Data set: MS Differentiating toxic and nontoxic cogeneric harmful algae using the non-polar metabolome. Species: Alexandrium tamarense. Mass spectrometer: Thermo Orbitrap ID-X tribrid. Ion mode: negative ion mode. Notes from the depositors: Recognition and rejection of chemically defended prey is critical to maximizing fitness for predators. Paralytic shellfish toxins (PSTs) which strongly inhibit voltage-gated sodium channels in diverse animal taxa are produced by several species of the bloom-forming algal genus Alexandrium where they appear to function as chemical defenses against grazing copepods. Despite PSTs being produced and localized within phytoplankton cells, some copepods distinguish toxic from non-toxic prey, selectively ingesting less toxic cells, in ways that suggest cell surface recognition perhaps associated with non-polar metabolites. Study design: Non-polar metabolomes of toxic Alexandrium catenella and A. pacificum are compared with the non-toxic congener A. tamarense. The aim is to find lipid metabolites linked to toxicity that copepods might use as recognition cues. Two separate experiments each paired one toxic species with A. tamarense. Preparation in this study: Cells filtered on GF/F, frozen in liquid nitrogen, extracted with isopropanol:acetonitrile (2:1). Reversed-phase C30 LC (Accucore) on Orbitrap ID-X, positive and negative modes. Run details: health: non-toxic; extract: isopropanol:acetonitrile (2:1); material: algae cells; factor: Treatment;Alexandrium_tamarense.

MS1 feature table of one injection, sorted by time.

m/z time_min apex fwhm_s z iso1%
513.311 2.10 6.4e5 3 1 26
987.515 2.10 5.1e5 3 1 55
785.436 2.10 3.1e5 3 - -
688.180 2.10 3.1e5 5 - -
713.331 2.10 2.6e5 4 1 47
375.236 2.10 2.3e5 3 - -
893.458 2.10 2.1e5 4 1 42
363.221 2.10 2.1e5 2 - -
439.286 2.10 1.7e5 6 - -
871.417 2.10 1.4e5 4 - -
897.489 2.10 1.4e5 8 - -
515.339 2.10 1.4e5 3 - -
369.301 2.10 1.3e5 5 - -
863.447 2.10 1.2e5 5 - -
923.557 2.10 1.2e5 5 - -
875.482 2.10 1.0e5 6 - -
489.278 2.11 5.2e5 4 1 39
841.438 2.11 4.8e5 5 1 52
557.336 2.11 3.8e5 3 - -
610.473 2.11 2.6e5 3 - -
739.394 2.11 2.4e5 4 1 61
675.150 2.11 2.1e5 3 - -
437.247 2.11 2.1e5 4 - -
1263.775 2.11 2.1e5 4 1 54
401.164 2.11 2.0e5 3 - -
601.362 2.11 1.8e5 4 - -
985.499 2.11 1.6e5 3 1 46
401.235 2.11 1.5e5 3 - -
707.161 2.11 1.4e5 4 - -
697.396 2.11 1.4e5 11 - -
531.319 2.11 1.4e5 5 - -
701.394 2.11 1.4e5 3 - -
648.396 2.11 1.3e5 3 - -
1325.361 2.11 1.2e5 3 1 122
723.398 2.11 1.2e5 5 - -
1001.495 2.11 1.2e5 6 - -
785.412 2.11 1.0e5 6 - -
775.430 2.12 2.0e5 4 - -
395.263 2.12 1.8e5 5 - -
645.388 2.12 1.7e5 2 - -
285.207 2.12 1.6e5 3 - -
891.478 2.12 1.0e5 10 - -
489.260 2.13 4.9e5 4 1 38
772.501 2.13 3.1e5 3 1 56
791.426 2.13 2.5e5 4 1 46
1532.026 2.13 1.8e5 4 1 81
909.488 2.13 1.8e5 6 - -
643.177 2.13 1.7e5 4 - -
915.416 2.13 1.4e5 5 - -
719.257 2.14 5.3e5 4 1 50
423.291 2.14 4.5e5 8 1 41
987.497 2.14 4.1e5 4 1 67
401.270 2.14 3.5e5 3 - -
719.140 2.14 2.8e5 3 1 49
511.269 2.14 2.8e5 3 - -
871.565 2.14 2.4e5 2 - -
885.466 2.14 2.3e5 9 - -
257.213 2.14 1.7e5 4 - -
711.444 2.14 1.5e5 3 - -
341.212 2.14 1.5e5 4 - -
740.459 2.14 1.3e5 3 - -
1365.976 2.14 1.3e5 41 - -
768.951 2.14 1.3e5 4 - -
1315.536 2.14 1.2e5 5 - -
513.323 2.14 1.2e5 7 - -
857.470 2.14 1.1e5 8 - -
421.275 2.14 1.1e5 4 - -
669.184 2.15 4.0e5 4 1 46
429.286 2.15 3.2e5 6 1 25
941.491 2.15 2.6e5 3 1 46
523.305 2.15 2.2e5 3 - -
173.436 2.15 2.1e5 5 - -
863.536 2.15 1.9e5 9 - -
940.564 2.15 1.7e5 20 - -
959.502 2.15 1.3e5 6 - -
1305.711 2.16 3.6e5 3 1 122
866.510 2.16 3.1e5 11 1 78
723.417 2.16 2.6e5 3 1 40
938.996 2.16 2.1e5 3 - -
799.512 2.16 1.9e5 3 1 63
678.443 2.16 1.9e5 7 - -
411.348 2.16 1.8e5 6 - -
409.332 2.16 1.5e5 6 - -
447.276 2.16 1.4e5 6 - -
170.833 2.17 6.7e5 3 - -
862.470 2.17 6.7e5 10 - -
788.496 2.17 4.2e5 4 1 52
966.541 2.17 3.7e5 10 - -
168.836 2.17 3.7e5 4 - -
839.454 2.17 3.5e5 4 - -
197.808 2.17 3.2e5 3 - -
686.448 2.17 3.2e5 4 1 48
195.811 2.17 2.8e5 3 - -
903.440 2.17 2.8e5 3 1 50
1671.913 2.17 2.8e5 3 - -
1264.759 2.17 2.3e5 4 1 94
1465.810 2.17 1.8e5 2 - -
1062.544 2.17 1.6e5 2 1 83
765.410 2.17 1.4e5 9 - -
174.829 2.17 1.4e5 2 - -
564.338 2.17 1.3e5 3 - -
972.555 2.17 1.1e5 7 - -
590.346 2.17 1.0e5 4 - -
172.830 2.18 3.8e5 3 - -
962.564 2.18 2.9e5 9 1 71
922.554 2.18 2.1e5 13 - -
199.805 2.18 2.0e5 3 - -
715.190 2.18 1.5e5 3 - -
172.832 2.18 1.4e5 3 - -
799.429 2.18 1.0e5 4 - -
862.533 2.18 3.6e5 9 - -
787.428 2.18 2.0e5 9 1 55
1797.978 2.18 1.9e5 2 1 130
988.963 2.18 1.6e5 3 - -
1782.988 2.18 1.2e5 2 - -
994.938 2.18 1.1e5 7 - -
672.433 2.18 1.1e5 6 - -
877.461 2.19 5.4e5 10 - -
918.990 2.19 4.2e5 4 - -
655.370 2.19 2.9e5 3 1 44
795.274 2.19 2.6e5 4 1 42
564.344 2.19 2.4e5 3 - -
173.435 2.19 2.3e5 15 - -
967.545 2.19 2.3e5 9 - -
789.443 2.19 2.2e5 7 - -
1283.547 2.19 2.0e5 3 - -
505.354 2.19 1.8e5 5 - -
945.521 2.19 1.7e5 2 - -
753.410 2.19 1.7e5 4 1 67
910.585 2.19 1.3e5 8 - -
691.398 2.19 1.0e5 3 - -
655.421 2.20 6.3e5 3 1 44
439.274 2.20 4.9e5 4 1 25
459.312 2.20 2.4e5 3 - -
562.323 2.20 2.2e5 3 - -
997.494 2.20 2.1e5 6 1 66
944.480 2.20 2.0e5 4 - -
801.443 2.20 1.9e5 3 1 63
751.346 2.20 1.8e5 3 - -
725.459 2.20 1.8e5 4 - -
616.361 2.20 1.7e5 2 - -
979.528 2.20 1.4e5 5 - -
864.548 2.21 3.3e5 14 1 63
390.268 2.21 2.6e5 3 - -
980.575 2.21 2.4e5 12 1 72
945.522 2.21 2.4e5 3 - -
828.548 2.21 2.2e5 8 - -
674.412 2.21 2.0e5 3 - -
880.543 2.21 2.0e5 26 1 68
981.500 2.21 1.8e5 9 1 51
767.425 2.21 1.8e5 3 1 53
943.507 2.21 1.6e5 6 1 50
1075.511 2.21 1.6e5 4 - -
1726.067 2.21 1.5e5 3 1 116
786.516 2.21 1.4e5 3 - -
847.452 2.21 1.3e5 4 - -
978.653 2.21 1.3e5 3 1 62
786.501 2.21 1.3e5 2 - -
423.007 2.21 1.2e5 10 - -
1021.538 2.21 1.1e5 8 - -
487.020 2.21 1.1e5 15 - -
814.496 2.21 1.1e5 2 - -
737.415 2.22 5.3e5 7 - -
881.448 2.22 5.1e5 4 1 45
483.300 2.22 3.3e5 3 - -
441.301 2.22 2.5e5 3 - -
719.140 2.22 2.3e5 4 - -
720.454 2.22 1.8e5 2 - -
958.590 2.22 1.4e5 4 - -
552.332 2.23 3.7e5 4 1 28
563.343 2.23 3.2e5 3 - -
1756.115 2.23 2.7e5 3 1 58
383.259 2.23 2.2e5 2 - -
520.387 2.23 2.1e5 4 - -
853.478 2.23 2.0e5 3 1 60
527.327 2.23 1.6e5 2 - -
497.328 2.23 1.3e5 2 - -
818.947 2.23 1.2e5 4 - -
938.524 2.23 1.1e5 7 - -
710.449 2.23 1.1e5 4 - -
365.236 2.24 4.9e5 3 1 21
964.580 2.24 3.4e5 8 1 55
727.226 2.24 2.6e5 4 1 66
748.431 2.24 2.6e5 6 1 59
718.438 2.24 2.2e5 3 - -
747.289 2.24 2.0e5 2 - -
784.486 2.24 1.9e5 4 - -
897.445 2.24 1.8e5 9 - -
919.510 2.24 1.6e5 9 - -
946.526 2.24 1.5e5 8 - -
1710.108 2.24 1.4e5 3 1 78
941.568 2.24 1.2e5 13 - -
926.600 2.25 5.7e5 4 1 69
724.464 2.25 5.5e5 3 1 51
699.195 2.25 5.4e5 4 1 46
957.432 2.25 4.6e5 4 1 44
833.425 2.25 3.5e5 6 1 60
912.548 2.25 3.4e5 4 1 55
907.510 2.25 2.6e5 9 1 50
906.559 2.25 2.6e5 13 1 49
